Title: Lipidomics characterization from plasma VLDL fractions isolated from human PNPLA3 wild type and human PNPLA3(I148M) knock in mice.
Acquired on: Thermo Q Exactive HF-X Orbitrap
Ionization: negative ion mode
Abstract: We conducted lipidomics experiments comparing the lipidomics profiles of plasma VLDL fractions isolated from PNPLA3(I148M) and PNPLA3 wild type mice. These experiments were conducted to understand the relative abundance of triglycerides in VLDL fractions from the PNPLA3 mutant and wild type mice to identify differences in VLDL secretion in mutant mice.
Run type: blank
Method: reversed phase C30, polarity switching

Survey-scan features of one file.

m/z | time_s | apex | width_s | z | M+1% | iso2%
948.9425 | 1306 | 1.3e5 | 4 | - | - | -
605.5892 | 1306 | 1.3e5 | 16 | - | - | -
725.5557 | 1306 | 1.2e5 | 12 | - | - | -
511.4367 | 1306 | 1.3e5 | 16 | - | - | -
727.6500 | 1307 | 1.6e5 | 26 | - | - | -
944.9848 | 1307 | 1.4e5 | 14 | - | - | -
213.0991 | 1307 | 1.2e5 | 12 | - | - | -
554.5266 | 1308 | 1.3e5 | 19 | - | - | -
236.9300 | 1308 | 1.1e5 | 13 | - | - | -
583.5021 | 1308 | 9.3e4 | 7 | - | - | -
633.6203 | 1309 | 2.1e5 | 50 | - | - | -
367.1352 | 1309 | 1.6e5 | 49 | - | - | -
745.7826 | 1309 | 1.3e5 | 5 | - | - | -
666.6523 | 1310 | 2.5e5 | 18 | - | - | -
224.8601 | 1310 | 2.1e5 | 12 | - | - | -
508.8943 | 1310 | 1.8e5 | 50 | - | - | -
709.7023 | 1310 | 1.3e5 | 8 | - | - | -
385.1348 | 1310 | 1.1e5 | 11 | - | - | -
694.6834 | 1311 | 1.6e5 | 8 | - | - | -
442.8949 | 1311 | 1.3e5 | 17 | - | - | -
282.9425 | 1312 | 1.0e5 | 13 | - | - | -
300.0821 | 1312 | 1.0e5 | 5 | - | - | -
849.8272 | 1313 | 1.8e5 | 28 | - | - | -
875.8809 | 1313 | 1.7e5 | 22 | - | - | -
486.9529 | 1313 | 1.3e5 | 9 | - | - | -
342.0532 | 1313 | 1.2e5 | 17 | - | - | -
490.8588 | 1313 | 1.2e5 | 9 | - | - | -
506.8725 | 1313 | 2.1e5 | 45 | - | - | -
793.6298 | 1313 | 1.9e5 | 17 | - | - | -
639.6239 | 1313 | 1.8e5 | 28 | - | - | -
595.5295 | 1313 | 1.8e5 | 6 | - | - | -
456.8979 | 1313 | 1.8e5 | 13 | - | - | -
231.1101 | 1313 | 1.6e5 | 112 | - | - | -
763.6063 | 1313 | 1.5e5 | 11 | - | - | -
694.9579 | 1313 | 1.3e5 | 6 | - | - | -
710.6462 | 1313 | 1.3e5 | 9 | - | - | -
736.5861 | 1314 | 2.3e5 | 29 | - | - | -
609.6105 | 1314 | 1.8e5 | 43 | - | - | -
247.7954 | 1314 | 1.3e5 | 7 | - | - | -
384.0834 | 1314 | 1.3e5 | 19 | - | - | -
201.1130 | 1314 | 1.2e5 | 12 | - | - | -
287.0697 | 1314 | 1.1e5 | 18 | - | - | -
215.1282 | 1314 | 8.5e4 | 9 | - | - | -
719.6506 | 1315 | 1.9e5 | 39 | - | - | -
249.2197 | 1315 | 1.9e5 | 7 | - | - | -
401.3261 | 1315 | 1.9e5 | 16 | - | - | -
426.9853 | 1315 | 1.7e5 | 28 | - | - | -
963.9696 | 1315 | 1.5e5 | 5 | - | - | -
637.6435 | 1315 | 1.5e5 | 5 | - | - | -
539.4866 | 1315 | 1.3e5 | 23 | - | - | -
301.5259 | 1315 | 1.3e5 | 55 | - | - | -
590.8327 | 1315 | 1.0e5 | 6 | - | - | -
466.9447 | 1316 | 1.7e5 | 53 | - | - | -
294.1795 | 1316 | 1.5e5 | 7 | - | - | -
526.4544 | 1316 | 1.5e5 | 13 | - | - | -
229.0505 | 1316 | 1.5e5 | 17 | - | - | -
300.9761 | 1316 | 1.5e5 | 29 | - | - | -
760.8013 | 1316 | 1.4e5 | 10 | - | - | -
865.8509 | 1316 | 1.3e5 | 7 | - | - | -
553.4828 | 1317 | 2.0e5 | 175 | - | - | -
399.9601 | 1317 | 1.4e5 | 37 | - | - | -
249.2128 | 1318 | 1.7e5 | 17 | - | - | -
329.1588 | 1318 | 1.5e5 | 9 | - | - | -
695.6902 | 1318 | 1.5e5 | 5 | - | - | -
670.6306 | 1318 | 1.1e5 | 12 | - | - | -
426.9512 | 1319 | 1.6e5 | 101 | - | - | -
504.8767 | 1319 | 1.6e5 | 37 | - | - | -
444.9736 | 1319 | 9.5e4 | 8 | - | - | -
514.9220 | 1320 | 1.8e5 | 66 | - | - | -
472.9109 | 1320 | 1.5e5 | 13 | - | - | -
1833.9347 | 1320 | 1.5e5 | 4 | - | - | -
1012.8771 | 1320 | 1.3e5 | 10 | - | - | -
264.9343 | 1320 | 1.0e5 | 6 | - | - | -
902.9383 | 1320 | 1.9e5 | 43 | - | - | -
610.5891 | 1320 | 1.8e5 | 6 | - | - | -
794.7689 | 1320 | 1.8e5 | 23 | - | - | -
586.5351 | 1320 | 1.7e5 | 64 | - | - | -
250.1594 | 1320 | 1.4e5 | 28 | - | - | -
262.9767 | 1320 | 1.2e5 | 6 | - | - | -
212.9879 | 1320 | 1.1e5 | 17 | - | - | -
815.8615 | 1321 | 1.2e5 | 5 | - | - | -
747.6813 | 1322 | 2.0e5 | 34 | - | - | -
367.9072 | 1322 | 1.2e5 | 8 | - | - | -
739.7136 | 1322 | 1.1e5 | 7 | - | - | -
262.0750 | 1322 | 9.9e4 | 7 | - | - | -
484.4463 | 1323 | 2.2e5 | 74 | - | - | -
661.6520 | 1323 | 1.8e5 | 20 | - | - | -
655.6148 | 1323 | 1.6e5 | 4 | - | - | -
384.9486 | 1323 | 1.5e5 | 14 | - | - | -
633.6204 | 1323 | 1.5e5 | 10 | - | - | -
469.4268 | 1323 | 1.4e5 | 5 | - | - | -
787.8296 | 1323 | 1.3e5 | 16 | - | - | -
1144.9662 | 1323 | 1.2e5 | 11 | - | - | -
386.1302 | 1323 | 1.2e5 | 14 | - | - | -
229.0375 | 1324 | 1.7e5 | 3 | - | - | -
569.5413 | 1324 | 1.2e5 | 9 | - | - | -
460.8919 | 1325 | 1.1e5 | 4 | - | - | -
511.4365 | 1326 | 1.7e5 | 17 | - | - | -
745.7821 | 1326 | 1.6e5 | 9 | - | - | -
383.3535 | 1326 | 1.6e5 | 17 | - | - | -
